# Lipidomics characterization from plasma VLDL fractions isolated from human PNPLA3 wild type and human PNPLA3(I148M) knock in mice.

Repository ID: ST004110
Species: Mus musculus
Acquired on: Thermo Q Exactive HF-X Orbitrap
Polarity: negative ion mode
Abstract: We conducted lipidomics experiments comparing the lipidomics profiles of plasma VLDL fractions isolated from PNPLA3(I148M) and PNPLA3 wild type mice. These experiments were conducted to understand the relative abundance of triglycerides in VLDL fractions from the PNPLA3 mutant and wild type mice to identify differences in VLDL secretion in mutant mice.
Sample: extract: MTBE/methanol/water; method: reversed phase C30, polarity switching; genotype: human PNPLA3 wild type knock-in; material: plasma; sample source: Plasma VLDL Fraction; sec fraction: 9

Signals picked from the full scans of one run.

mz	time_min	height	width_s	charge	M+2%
481.9235	2.67	6.6e4	12	-	-
248.8958	2.68	1.8e5	10	-	-
380.9312	2.68	8.1e4	199	-	-
224.9678	2.70	9.8e4	17	-	-
244.0554	2.70	5.3e4	25	-	-
624.8594	2.76	7.3e4	12	-	-
522.9104	2.76	6.2e4	40	-	-
247.1055	2.76	5.7e4	37	-	-
221.9994	2.76	5.5e4	11	-	-
301.5245	2.76	4.8e4	30	-	-
356.8888	2.77	6.3e4	8	-	-
229.0081	2.79	7.5e4	161	-	-
472.9106	2.79	6.1e4	5	-	-
561.8782	2.80	4.9e4	27	-	-
249.0023	2.83	1.9e5	20	-	-
571.8932	2.83	5.4e4	4	-	-
285.9091	2.85	6.9e4	13	-	-
446.9063	2.85	6.7e4	51	-	-
227.0281	2.85	5.5e4	9	-	-
248.9494	2.89	1.9e5	19	-	-
376.0683	2.89	6.1e4	7	-	-
248.8304	2.90	6.2e4	15	-	-
378.9330	2.92	1.6e5	148	-	-
245.9891	2.93	6.3e4	20	-	-
316.9613	2.93	4.8e4	15	-	-
369.8786	2.95	2.1e5	233	-	-
602.8539	2.95	7.9e4	13	-	-
586.8391	2.95	5.7e4	14	-	-
226.8009	2.95	5.1e4	33	-	-
331.9729	2.95	5.0e4	10	-	-
229.0375	2.96	6.0e4	7	-	-
346.9968	2.96	5.7e4	22	-	-
236.9297	2.98	8.1e4	43	-	-
339.2005	2.99	1.9e5	23	-	-
492.8562	2.99	5.7e4	16	-	-
250.1600	2.99	5.3e4	23	-	-
253.0826	2.99	5.2e4	6	-	-
481.9236	2.99	4.9e4	14	-	-
357.9047	3.02	1.2e5	64	-	-
249.2136	3.06	5.5e4	12	-	-
244.0554	3.06	5.2e4	11	-	-
248.9449	3.07	1.8e5	10	-	-
347.8758	3.07	1.3e5	172	-	-
225.9084	3.07	1.3e5	151	-	-
226.9656	3.07	7.2e4	30	-	-
610.8424	3.07	6.8e4	8	-	-
438.8081	3.07	4.8e4	8	-	-
348.8574	3.08	6.7e4	37	-	-
250.9807	3.08	6.1e4	29	-	-
272.8989	3.13	6.2e4	92	-	-
249.2197	3.14	5.1e4	6	-	-
424.8887	3.16	1.8e5	155	-	-
794.9513	3.16	8.5e4	92	-	-
248.8264	3.16	6.6e4	5	-	-
224.9673	3.17	9.9e4	24	-	-
247.7953	3.17	5.6e4	21	-	-
249.0032	3.19	2.1e5	35	-	-
262.9896	3.19	5.7e4	27	-	-
356.8881	3.19	5.5e4	13	-	-
239.0672	3.19	5.4e4	18	-	-
490.8588	3.21	5.7e4	43	-	-
238.0080	3.22	1.4e5	158	-	-
505.9039	3.22	5.4e4	9	-	-
844.9488	3.24	7.4e4	103	-	-
251.0919	3.24	6.2e4	9	-	-
494.8530	3.27	6.6e4	13	-	-
236.9297	3.29	7.6e4	12	-	-
438.8078	3.31	5.5e4	22	-	-
248.8297	3.32	7.5e4	38	-	-
227.0281	3.32	5.0e4	33	-	-
590.8980	3.34	8.4e4	25	-	-
641.3788	3.34	7.7e4	12	-	-
540.9240	3.34	6.2e4	58	-	-
513.3696	3.36	1.2e5	11	-	-
642.8077	3.36	7.3e4	59	-	-
372.1139	3.37	5.8e4	5	-	-
480.9608	3.37	5.7e4	28	-	-
621.8684	3.37	4.9e4	11	-	-
552.9426	3.39	8.9e4	92	-	-
272.0508	3.40	6.0e4	24	-	-
314.0221	3.40	5.2e4	8	-	-
247.7949	3.42	5.7e4	15	-	-
362.8764	3.43	5.0e4	10	-	-
227.9065	3.45	8.5e4	144	-	-
356.9142	3.45	5.9e4	7	-	-
339.9045	3.46	2.0e5	155	-	-
236.9295	3.46	7.2e4	6	-	-
316.0963	3.46	5.4e4	14	-	-
371.8765	3.48	1.2e5	101	-	-
249.0101	3.49	1.1e5	8	-	-
390.8219	3.49	7.7e4	48	-	-
371.1190	3.49	7.0e4	17	-	-
602.8535	3.49	6.7e4	28	-	-
460.8923	3.49	4.8e4	31	-	-
481.9236	3.51	5.8e4	14	-	-
230.0416	3.51	5.0e4	9	-	-
484.3324	3.52	9.2e4	8	-	-
272.8988	3.54	4.9e4	22	-	-
616.8702	3.55	5.7e4	21	-	-
236.9296	3.57	7.0e4	11	-	-
249.1169	3.57	6.0e4	12	-	-
356.8885	3.57	5.5e4	11	-	-
224.9658	3.58	9.7e4	7	-	-
728.4364	3.58	7.8e4	11	-	-
244.0555	3.58	6.6e4	29	-	-
224.8950	3.58	5.3e4	12	-	-
576.8826	3.60	6.6e4	43	-	-
250.9807	3.60	6.0e4	16	-	-
472.9108	3.61	5.1e4	6	-	-
658.8199	3.64	6.5e4	17	-	-
394.8912	3.66	5.5e4	12	-	-
226.8010	3.66	5.0e4	7	-	-
588.8356	3.70	5.7e4	10	-	-
556.8713	3.72	5.7e4	37	-	-
346.9971	3.73	6.8e4	12	-	-
356.8888	3.73	5.9e4	13	-	-
446.9065	3.75	6.0e4	30	-	-
243.0607	3.76	4.9e4	13	-	-
224.9668	3.78	8.5e4	6	-	-
204.9565	3.79	6.4e4	30	-	-
634.8810	3.79	5.0e4	6	-	-
248.9447	3.81	2.1e5	20	-	-
561.8794	3.81	6.1e4	35	-	-
522.9106	3.81	6.1e4	20	-	-
242.1766	3.81	5.8e4	60	-	-
460.8919	3.81	5.7e4	33	-	-
376.0680	3.81	5.0e4	8	-	-
584.8412	3.81	4.9e4	14	-	-
248.9370	3.84	1.1e5	8	-	-
602.8537	3.84	7.5e4	13	-	-
356.9142	3.84	7.0e4	13	-	-
542.8537	3.84	6.2e4	40	-	-
247.7950	3.84	5.8e4	28	-	-
680.4152	3.85	1.4e5	14	-	-
285.9091	3.91	7.5e4	7	-	-
359.9031	3.91	6.0e4	9	-	-
304.9146	3.91	5.7e4	26	-	-
438.8082	3.92	6.3e4	21	-	-
316.9610	3.92	4.8e4	14	-	-
299.9193	3.94	1.6e5	4	-	-
209.9265	3.94	1.5e5	9	-	-
284.9429	3.94	7.3e4	83	-	-
250.1603	3.95	7.6e4	34	-	-
362.8761	3.95	5.5e4	7	-	-
371.9017	3.95	5.2e4	7	-	-
250.9810	3.98	1.6e5	6	-	-
248.8279	3.98	7.1e4	14	-	-
490.8586	3.98	6.5e4	28	-	-
588.8356	4.02	5.8e4	25	-	-
426.8863	4.05	9.0e4	15	-	-
472.9110	4.05	6.3e4	25	-	-
249.9640	4.05	6.2e4	13	-	-
561.8793	4.05	6.0e4	8	-	-
634.8807	4.06	7.2e4	21	-	-
356.8881	4.06	6.9e4	18	-	-
310.9313	4.08	1.1e5	62	-	-
481.9236	4.08	5.6e4	7	-	-
392.8198	4.09	9.4e4	31	-	-
204.9565	4.09	5.4e4	14	-	-
446.9065	4.12	7.6e4	13	-	-
226.9656	4.13	8.7e4	40	-	-
470.9132	4.13	6.3e4	20	-	-
540.9237	4.13	5.8e4	30	-	-
494.8526	4.13	5.3e4	8	-	-
638.8132	4.15	6.4e4	12	-	-
554.9395	4.15	6.0e4	7	-	-
230.0416	4.15	5.3e4	19	-	-
224.9633	4.20	1.2e5	56	-	-
248.9493	4.21	1.8e5	5	-	-
331.9732	4.21	8.9e4	38	-	-
245.9891	4.21	7.1e4	21	-	-
394.8911	4.21	7.0e4	21	-	-
285.9092	4.21	6.6e4	21	-	-
346.9975	4.21	6.5e4	21	-	-
590.8979	4.23	6.4e4	33	-	-
794.9512	4.24	7.0e4	39	-	-
561.8784	4.26	6.1e4	7	-	-
243.0605	4.26	4.9e4	9	-	-
204.9565	4.29	5.4e4	12	-	-
338.2706	4.31	1.7e5	7	-	-
490.8593	4.31	6.4e4	5	-	-
242.1765	4.33	5.9e4	8	-	-
514.8936	4.33	5.8e4	5	-	-
572.8218	4.33	5.5e4	9	-	-
201.0988	4.33	5.3e4	6	-	-
304.9145	4.34	6.1e4	5	-	-
638.8137	4.36	6.6e4	11	-	-
230.0414	4.36	5.2e4	10	-	-
244.0553	4.37	6.5e4	45	-	-
356.8883	4.37	6.3e4	36	-	-
249.1188	4.39	7.3e4	49	-	-
576.8826	4.39	7.0e4	30	-	-
248.8303	4.42	7.2e4	24	-	-
284.9430	4.45	8.7e4	14	-	-
534.9316	4.48	7.5e4	105	-	-
235.9193	4.48	6.0e4	22	-	-
508.8933	4.49	7.9e4	21	-	-
262.9897	4.51	6.5e4	13	-	-
422.9371	4.51	4.9e4	8	-	-
494.8526	4.52	5.7e4	8	-	-
346.9974	4.54	5.8e4	5	-	-
221.9995	4.54	5.5e4	22	-	-
272.8989	4.54	5.0e4	6	-	-
230.9560	4.55	8.4e4	59	-	-
584.8412	4.55	5.7e4	5	-	-
242.1767	4.58	5.8e4	6	-	-
376.0680	4.60	6.9e4	27	-	-
490.8587	4.61	9.7e4	30	-	-
212.9790	4.61	8.6e4	133	-	-
486.9522	4.61	7.6e4	18	-	-
508.8688	4.61	5.0e4	13	-	-
348.8590	4.63	1.4e5	4	-	-
326.2704	4.63	1.1e5	11	-	-
556.8712	4.63	8.9e4	40	-	-
325.1845	4.63	8.5e4	70	-	-
250.9806	4.63	7.7e4	42	-	-
424.9340	4.63	4.9e4	14	-	-
236.9298	4.64	1.7e5	4	-	-
208.0726	4.64	7.9e4	45	-	-
249.2140	4.64	7.6e4	17	-	-
230.0416	4.64	7.2e4	8	-	-
634.8805	4.64	7.1e4	30	-	-
243.0605	4.64	5.6e4	22	-	-
844.9477	4.67	5.7e4	5	-	-
590.8981	4.70	5.9e4	12	-	-
514.8944	4.70	4.9e4	9	-	-
249.0017	4.72	1.9e5	7	-	-
632.8825	4.72	7.2e4	12	-	-
356.9141	4.72	6.7e4	88	-	-
247.7951	4.72	6.5e4	35	-	-
472.9112	4.73	7.7e4	13	-	-
230.9560	4.73	6.7e4	10	-	-
540.9238	4.77	9.3e4	25	-	-
304.9146	4.77	6.4e4	8	-	-
346.9971	4.77	5.8e4	16	-	-
534.8672	4.79	4.9e4	9	-	-
542.8534	4.80	8.5e4	65	-	-
331.9731	4.80	5.9e4	9	-	-
573.8906	4.82	4.8e4	24	-	-
284.9430	4.83	7.6e4	19	-	-
357.0907	4.83	6.4e4	13	-	-
470.9130	4.83	6.2e4	20	-	-
248.8283	4.85	7.8e4	33	-	-
249.1205	4.85	6.7e4	8	-	-
316.0961	4.85	6.2e4	14	-	-
494.8531	4.85	6.1e4	5	-	-
576.8826	4.86	6.7e4	20	-	-
586.8380	4.89	8.5e4	45	-	-
244.0554	4.91	6.6e4	21	-	-
224.9628	4.92	1.3e5	35	-	-
688.7870	4.94	4.8e4	8	-	-
522.9102	4.97	8.5e4	20	-	-
284.9429	4.97	6.6e4	7	-	-
230.0416	4.97	5.7e4	22	-	-
514.8941	4.97	5.5e4	9	-	-
226.9656	4.98	9.1e4	34	-	-
548.8829	5.00	7.7e4	65	-	-
227.9066	5.00	6.4e4	53	-	-
636.8784	5.03	6.0e4	18	-	-
508.8933	5.04	6.9e4	38	-	-
587.9061	5.04	6.5e4	8	-	-
393.9433	5.04	4.9e4	6	-	-
794.9513	5.06	7.9e4	11	-	-
471.9429	5.06	6.7e4	20	-	-
331.9733	5.07	6.1e4	12	-	-
249.0063	5.09	2.0e5	4	-	-
376.0680	5.09	8.7e4	12	-	-
243.0605	5.09	7.0e4	7	-	-
534.8669	5.09	5.1e4	16	-	-
554.9392	5.10	6.3e4	20	-	-
311.0482	5.10	5.5e4	8	-	-
262.9896	5.12	6.7e4	22	-	-
644.8048	5.12	6.1e4	5	-	-
248.7300	5.13	8.6e4	30	-	-
235.9194	5.13	6.8e4	21	-	-
247.1055	5.15	9.1e4	18	-	-
600.9192	5.15	4.8e4	26	-	-
571.8938	5.16	5.7e4	6	-	-
230.9561	5.18	6.2e4	8	-	-
224.8034	5.18	6.2e4	24	-	-
532.9318	5.18	5.5e4	6	-	-
247.7951	5.22	6.6e4	52	-	-
588.8355	5.25	7.1e4	67	-	-
632.8830	5.25	6.7e4	15	-	-
248.9449	5.26	2.1e5	7	-	-
844.9483	5.26	8.4e4	52	-	-
331.9730	5.28	8.8e4	20	-	-
590.8982	5.29	9.3e4	30	-	-
242.1766	5.29	7.2e4	15	-	-
362.8762	5.29	6.7e4	9	-	-
244.0553	5.29	6.6e4	9	-	-
534.8669	5.29	5.4e4	9	-	-
222.8976	5.31	5.6e4	13	-	-
230.0415	5.31	5.4e4	11	-	-
376.0678	5.31	5.0e4	8	-	-
248.8299	5.32	8.9e4	36	-	-
272.0509	5.34	6.1e4	16	-	-
243.0606	5.34	4.9e4	12	-	-
504.8763	5.35	5.0e4	16	-	-
494.8530	5.37	7.3e4	14	-	-
284.9429	5.37	7.2e4	47	-	-
346.9972	5.37	6.3e4	12	-	-
532.9319	5.40	6.3e4	12	-	-
204.9565	5.40	5.7e4	22	-	-
690.7838	5.40	5.2e4	17	-	-
251.0918	5.41	5.6e4	10	-	-
670.8383	5.41	5.2e4	14	-	-
540.9239	5.43	7.1e4	22	-	-
621.8678	5.44	6.5e4	36	-	-
574.8184	5.44	5.4e4	7	-	-
348.8576	5.46	1.3e5	35	-	-
349.8735	5.50	7.7e4	89	-	-
230.0415	5.53	6.1e4	12	-	-
505.9038	5.53	6.0e4	16	-	-
470.9133	5.53	6.0e4	29	-	-
248.9376	5.55	1.6e5	10	-	-
245.9890	5.55	6.6e4	12	-	-
225.7956	5.55	5.8e4	17	-	-
249.2140	5.56	7.2e4	10	-	-
346.8599	5.58	7.6e4	6	-	-
371.1192	5.58	6.0e4	34	-	-
224.9637	5.59	1.1e5	30	-	-
616.8700	5.59	8.3e4	40	-	-
460.8920	5.59	7.5e4	19	-	-
480.9608	5.59	7.0e4	19	-	-
236.9301	5.61	1.8e5	4	-	-
249.1180	5.61	7.6e4	46	-	-
621.8681	5.61	7.5e4	13	-	-
262.9898	5.61	6.2e4	7	-	-
508.8693	5.61	5.7e4	17	-	-
229.0081	5.62	5.5e4	16	-	-
244.1141	5.62	4.8e4	8	-	-
394.8911	5.63	5.7e4	5	-	-
272.0508	5.65	7.9e4	14	-	-
376.0680	5.65	5.8e4	11	-	-
794.9515	5.66	6.2e4	12	-	-
357.0907	5.68	6.2e4	9	-	-
204.9565	5.68	5.3e4	14	-	-
201.0990	5.68	5.0e4	11	-	-
490.8589	5.69	7.0e4	45	-	-
636.8775	5.71	4.9e4	8	-	-
316.9609	5.72	4.9e4	9	-	-
494.8528	5.74	6.1e4	18	-	-
253.1448	5.74	5.7e4	9	-	-
346.9970	5.75	6.3e4	13	-	-
534.8670	5.78	8.2e4	6	-	-
301.5268	5.78	6.4e4	12	-	-
348.8571	5.78	5.5e4	7	-	-
505.9038	5.78	4.9e4	12	-	-
572.8219	5.80	6.7e4	35	-	-
644.8046	5.80	4.9e4	9	-	-
243.0605	5.83	6.3e4	16	-	-
480.9609	5.83	5.9e4	12	-	-
794.9518	5.83	5.3e4	5	-	-
256.9555	5.84	9.6e4	27	-	-
372.1276	5.84	5.1e4	6	-	-
666.8445	5.86	7.0e4	16	-	-
506.8721	5.86	6.6e4	28	-	-
587.9064	5.86	6.0e4	20	-	-
561.8786	5.86	5.1e4	15	-	-
426.8864	5.87	6.6e4	31	-	-
371.1190	5.87	5.3e4	4	-	-
224.9594	5.89	1.1e5	24	-	-
632.8833	5.89	6.5e4	9	-	-
573.8923	5.89	4.9e4	11	-	-
316.0964	5.90	6.6e4	11	-	-
248.9443	5.92	1.8e5	5	-	-
227.9065	5.92	7.9e4	24	-	-
285.9093	5.93	5.2e4	18	-	-
571.8934	5.93	5.0e4	7	-	-
540.9240	5.96	6.9e4	35	-	-
460.8922	5.96	6.3e4	12	-	-
229.0082	5.96	6.3e4	9	-	-
548.9479	5.96	5.4e4	13	-	-
227.0281	5.96	5.3e4	17	-	-
688.9578	5.98	5.1e4	7	-	-
248.9494	5.99	1.8e5	8	-	-
221.8006	5.99	6.8e4	36	-	-
208.0726	5.99	6.4e4	19	-	-
522.9100	5.99	5.8e4	24	-	-
245.9890	6.02	6.2e4	28	-	-
262.9897	6.04	5.8e4	22	-	-
249.0145	6.05	9.5e4	10	-	-
251.0917	6.08	6.4e4	12	-	-
235.9192	6.08	5.5e4	8	-	-
248.9370	6.09	1.2e5	6	-	-
325.1845	6.09	8.8e4	56	-	-
548.8832	6.09	6.1e4	11	-	-
556.8712	6.11	9.2e4	62	-	-
242.1766	6.12	7.4e4	52	-	-
471.9428	6.12	5.6e4	6	-	-
222.8977	6.14	6.1e4	17	-	-
636.8777	6.15	6.0e4	19	-	-
243.0605	6.17	6.1e4	29	-	-
348.8573	6.17	5.9e4	24	-	-
230.0415	6.17	5.8e4	15	-	-
376.0682	6.20	6.5e4	18	-	-
504.8774	6.20	5.8e4	10	-	-
390.8218	6.20	5.5e4	11	-	-
584.8411	6.21	7.5e4	56	-	-
